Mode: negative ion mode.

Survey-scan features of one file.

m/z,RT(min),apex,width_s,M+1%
401.792,12.04,1.7e1,14,-
104.925,12.04,1.1e1,17,-
220.821,12.04,1.1e1,7,-
241.853,12.04,8.8e0,9,-
324.743,12.04,8.1e0,11,-
186.885,12.04,8.1e0,7,-
174.889,12.06,1.5e1,16,-
390.783,12.06,1.2e1,11,-
182.928,12.06,1.1e1,12,-
600.659,12.06,7.1e0,9,-
540.705,12.06,5.1e0,6,-
344.846,12.07,3.1e1,8,-
240.858,12.07,2.0e1,21,-
244.849,12.07,2.0e1,14,-
260.806,12.07,1.8e1,13,-
136.884,12.07,1.5e1,12,-
301.781,12.07,8.1e0,6,-
342.836,12.09,2.6e1,7,-
144.889,12.11,2.7e1,11,-
320.742,12.12,1.3e1,10,-
594.662,12.12,8.1e0,8,-
192.927,12.12,6.6e0,12,-
201.885,12.14,2.6e1,45,-
302.779,12.14,1.9e1,10,-
430.787,12.14,1.4e1,14,-
734.538,12.14,5.7e0,9,-
340.849,12.16,2.9e1,16,-
143.891,12.16,2.5e1,34,-
316.757,12.16,1.7e1,9,-
529.692,12.16,1.7e1,7,-
181.887,12.16,7.1e0,8,-
240.849,12.18,2.7e1,15,-
148.897,12.18,2.6e1,6,-
306.775,12.18,1.4e1,12,-
134.882,12.18,1.1e1,9,-
250.862,12.18,1.0e1,7,-
124.963,12.18,7.1e0,9,-
246.845,12.19,2.4e1,7,-
348.812,12.19,1.1e1,10,-
199.840,12.19,7.1e0,15,-
257.819,12.19,6.1e0,11,-
142.886,12.21,2.1e1,12,-
118.924,12.21,1.4e1,11,-
126.901,12.21,1.1e1,7,-
129.928,12.21,1.0e1,14,-
265.141,12.21,1.0e1,14,-
492.754,12.23,1.1e1,7,-
123.965,12.23,9.1e0,16,-
418.784,12.24,1.5e1,14,-
176.851,12.26,2.2e1,24,-
593.141,12.26,2.1e1,8,-
538.716,12.26,8.1e0,9,-
486.268,12.28,1.4e1,7,-
317.746,12.28,1.1e1,23,-
134.887,12.28,1.0e1,11,-
101.929,12.28,9.2e0,18,-
145.897,12.28,9.1e0,6,-
736.537,12.28,8.1e0,9,-
174.858,12.29,2.8e1,6,-
101.963,12.29,2.5e1,33,-
102.965,12.29,1.5e1,5,-
243.846,12.29,1.4e1,11,-
767.524,12.29,5.1e0,11,-
243.853,12.31,1.8e1,8,-
204.878,12.33,1.6e1,13,-
303.768,12.33,1.5e1,10,-
342.845,12.35,2.6e1,7,-
270.851,12.35,2.4e1,24,-
198.888,12.35,1.6e1,12,-
564.695,12.35,1.2e1,10,-
653.630,12.35,8.1e0,7,-
527.703,12.36,1.7e1,7,-
242.819,12.36,1.4e1,8,-
167.961,12.36,7.1e0,7,-
260.805,12.38,1.7e1,10,-
791.440,12.38,7.6e0,9,-
137.003,12.40,2.2e1,11,-
261.801,12.40,1.2e1,7,-
311.160,12.40,1.0e1,8,-
222.855,12.40,7.3e0,7,-
359.706,12.40,5.1e0,11,-
184.888,12.41,1.4e1,13,-
494.734,12.41,1.3e1,13,-
174.888,12.43,1.9e1,7,-
145.890,12.43,1.3e1,12,-
305.774,12.43,1.0e1,10,-
552.647,12.43,5.4e0,9,-
485.257,12.45,2.2e1,7,-
336.781,12.45,1.3e1,6,-
158.936,12.45,1.1e1,11,-
174.860,12.46,3.6e1,10,-
418.781,12.46,1.9e1,19,-
490.753,12.46,1.8e1,9,-
254.833,12.46,1.6e1,9,-
143.890,12.46,1.5e1,5,-
298.798,12.46,1.0e1,9,-
144.918,12.46,8.3e0,4,-
527.714,12.48,1.0e1,7,-
420.777,12.48,1.0e1,22,-
429.785,12.50,2.4e1,15,41
140.895,12.50,1.9e1,28,-
311.154,12.50,1.4e1,10,-
322.734,12.50,1.2e1,9,-
305.849,12.50,8.1e0,8,-
181.885,12.50,7.1e0,6,-
340.847,12.52,3.0e1,14,-
316.748,12.52,6.1e0,9,-
204.881,12.53,1.7e1,14,-
304.776,12.53,1.2e1,9,-
178.875,12.53,1.1e1,12,-
189.878,12.53,5.7e0,6,-
219.813,12.53,5.1e0,8,-
176.851,12.55,1.8e1,7,-
102.962,12.55,1.6e1,20,-
261.807,12.55,1.0e1,11,-
102.931,12.57,2.8e1,24,-
226.816,12.57,1.1e1,8,-
188.878,12.57,8.1e0,6,-
422.777,12.57,5.7e0,5,-
136.888,12.58,1.3e1,26,-
298.854,12.58,1.0e1,9,-
248.820,12.58,9.1e0,10,-
193.862,12.58,5.1e0,7,-
298.790,12.60,1.9e1,17,-
178.837,12.60,1.2e1,6,-
104.925,12.60,1.2e1,20,-
114.928,12.60,8.1e0,15,-
268.854,12.60,5.1e0,8,-
117.922,12.62,2.7e1,37,-
143.889,12.62,1.4e1,7,-
529.698,12.62,1.2e1,7,-
208.860,12.62,1.0e1,19,-
234.866,12.62,6.5e0,5,-
344.842,12.63,2.0e1,18,-
176.888,12.63,1.9e1,8,-
177.853,12.63,7.1e0,13,-
305.774,12.65,1.4e1,13,-
145.892,12.65,1.2e1,7,-
192.880,12.65,9.1e0,11,-
127.921,12.65,9.1e0,8,-
459.781,12.65,5.1e0,13,-
188.882,12.67,8.7e0,9,-
214.822,12.69,1.2e1,5,-
123.968,12.69,7.1e0,11,-
884.416,12.69,4.1e0,7,-
383.772,12.70,6.0e0,11,-
146.890,12.72,2.9e1,11,-
531.696,12.72,2.1e1,8,-
302.786,12.72,1.5e1,7,-
198.889,12.74,2.1e1,17,-
262.808,12.74,1.9e1,10,-
180.933,12.74,1.7e1,12,-
651.631,12.75,9.7e0,6,-
292.754,12.75,6.1e0,11,-
126.902,12.75,6.1e0,6,-
102.930,12.77,3.0e1,72,-
300.780,12.77,1.3e1,15,-
101.932,12.77,8.2e0,6,-
338.771,12.77,5.1e0,11,-
118.921,12.79,1.7e1,5,-
176.851,12.80,2.8e1,13,-
311.155,12.80,2.0e1,9,-
258.825,12.80,1.7e1,12,-
218.846,12.80,1.2e1,4,-
713.153,12.80,8.1e0,7,-
123.964,12.82,1.1e1,16,-
529.698,12.84,1.4e1,12,-
638.697,12.84,1.3e1,10,-
192.921,12.84,1.1e1,11,-
222.816,12.84,8.1e0,7,-
541.709,12.84,5.1e0,5,-
320.745,12.86,1.2e1,15,-
158.928,12.86,9.5e0,11,-
298.794,12.86,9.4e0,10,-
186.927,12.86,6.2e0,11,-
445.695,12.86,6.1e0,10,-
206.869,12.87,1.6e1,7,-
189.844,12.87,1.2e1,9,-
217.818,12.87,8.1e0,8,-
102.962,12.89,2.5e1,17,-
256.828,12.89,1.5e1,15,-
180.937,12.89,1.3e1,10,-
184.883,12.89,1.2e1,7,-
188.882,12.89,9.6e0,14,-
572.661,12.89,6.1e0,7,-
189.877,12.89,5.1e0,8,-
311.162,12.91,2.8e1,15,-
270.854,12.91,2.7e1,22,-
340.843,12.91,2.3e1,15,-
104.922,12.91,1.3e1,5,-
651.650,12.91,1.0e1,12,-
260.808,12.92,1.6e1,7,-
259.808,12.92,1.4e1,12,-
188.877,12.94,1.1e1,11,-
118.922,12.96,1.9e1,14,-
145.888,12.96,1.3e1,10,-
136.889,12.98,1.7e1,12,-
198.890,12.99,2.1e1,12,-
145.893,12.99,1.2e1,11,-
265.135,12.99,8.7e0,7,-
